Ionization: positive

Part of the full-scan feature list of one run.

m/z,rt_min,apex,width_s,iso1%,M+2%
154.975,12.68,3.8e1,6,-,-
528.406,12.71,5.5e1,9,-,-
279.159,12.73,4.7e1,20,19,-
468.386,12.77,5.7e1,14,-,-
440.352,12.78,5.3e1,3,-,-
512.413,12.79,5.6e1,24,-,-
143.961,12.79,4.6e1,21,-,-
410.347,12.80,4.7e1,14,-,-
149.952,12.84,5.6e1,2,-,-
141.984,12.84,4.3e1,11,-,-
153.956,12.84,3.7e1,16,-,-
468.390,12.85,4.9e1,14,-,-
143.964,12.85,3.7e1,6,-,-
528.410,12.86,5.1e1,7,-,-
366.320,12.88,4.1e1,12,-,-
440.357,12.90,6.4e1,17,-,-
396.344,12.90,4.6e1,3,-,-
228.232,12.90,4.4e1,12,-,-
140.996,12.90,3.9e1,22,-,-
335.282,12.93,4.3e1,10,-,-
512.409,12.99,5.7e1,8,-,-
141.959,13.00,3.8e1,18,-,-
130.008,13.01,3.8e1,32,-,-
528.414,13.02,4.9e1,6,-,-
410.353,13.03,5.0e1,8,-,-
454.371,13.07,4.1e1,6,-,-
102.508,13.09,5.3e1,163,-,-
228.235,13.10,4.4e1,7,-,-
614.485,13.10,4.3e1,3,-,-
115.966,13.11,4.2e1,29,-,-
572.437,13.12,3.9e1,18,-,-
512.418,13.12,3.9e1,4,-,-
454.377,13.14,3.7e1,11,-,-
570.457,13.16,3.9e1,5,-,-
149.954,13.17,5.9e1,31,-,-
223.988,13.17,4.8e1,31,-,-
335.277,13.17,4.1e1,13,-,-
139.991,13.18,7.9e1,4,-,-
410.355,13.18,5.1e1,7,-,-
228.229,13.18,4.4e1,4,-,-
186.978,13.19,5.2e1,3,-,-
228.234,13.20,4.5e1,4,-,-
468.376,13.22,4.1e1,2,-,-
614.487,13.23,4.7e1,7,-,-
111.520,13.23,6.9e1,57,-,-
141.983,13.27,6.0e1,10,-,-
528.410,13.28,4.8e1,17,-,-
454.374,13.28,4.4e1,8,-,-
140.996,13.28,3.9e1,14,-,-
570.456,13.28,3.7e1,9,-,-
440.361,13.29,4.8e1,7,-,-
408.362,13.29,3.7e1,5,-,-
424.372,13.31,4.4e1,4,-,-
410.362,13.34,6.0e1,17,-,-
186.975,13.34,5.8e1,11,-,-
422.369,13.34,3.9e1,9,-,-
153.956,13.34,3.8e1,5,-,-
482.402,13.34,3.7e1,5,-,-
454.382,13.35,3.7e1,5,-,-
140.997,13.36,4.5e1,7,-,-
158.003,13.37,5.3e1,27,-,-
614.477,13.39,4.7e1,9,-,-
484.383,13.40,6.1e1,39,-,-
512.407,13.40,3.7e1,3,-,-
223.988,13.42,5.0e1,14,-,-
158.006,13.42,4.2e1,8,-,-
143.961,13.43,6.1e1,40,-,-
396.344,13.43,5.0e1,24,-,-
141.962,13.43,4.9e1,5,-,-
424.368,13.44,5.8e1,4,-,-
639.274,13.45,6.8e1,9,-,-
526.431,13.45,5.0e1,9,-,-
158.966,13.45,4.2e1,4,-,-
335.281,13.45,3.8e1,9,-,-
570.458,13.46,4.5e1,4,-,-
440.366,13.47,5.3e1,8,-,-
151.953,13.48,4.5e1,20,-,-
186.980,13.49,5.0e1,8,-,-
158.964,13.49,4.0e1,13,-,-
512.416,13.50,4.1e1,4,-,-
640.277,13.50,3.7e1,6,33,-
614.487,13.50,5.9e1,7,-,-
182.965,13.51,8.2e1,17,-,-
380.323,13.51,3.7e1,5,-,-
482.396,13.53,4.7e1,7,-,-
140.997,13.54,5.6e1,12,-,-
454.375,13.55,5.0e1,7,-,-
878.632,13.55,3.9e1,8,-,-
482.404,13.57,4.6e1,4,-,-
526.426,13.58,5.2e1,10,-,-
329.162,13.59,4.4e1,9,-,-
639.282,13.60,8.2e1,14,-,-
614.483,13.60,6.1e1,5,-,-
834.624,13.60,4.9e1,7,-,-
396.345,13.61,4.7e1,8,-,-
570.463,13.62,5.2e1,4,-,-
410.364,13.63,6.5e1,5,-,-
528.416,13.63,5.1e1,4,-,-
702.548,13.64,5.5e1,4,-,-
422.379,13.65,3.9e1,8,-,-
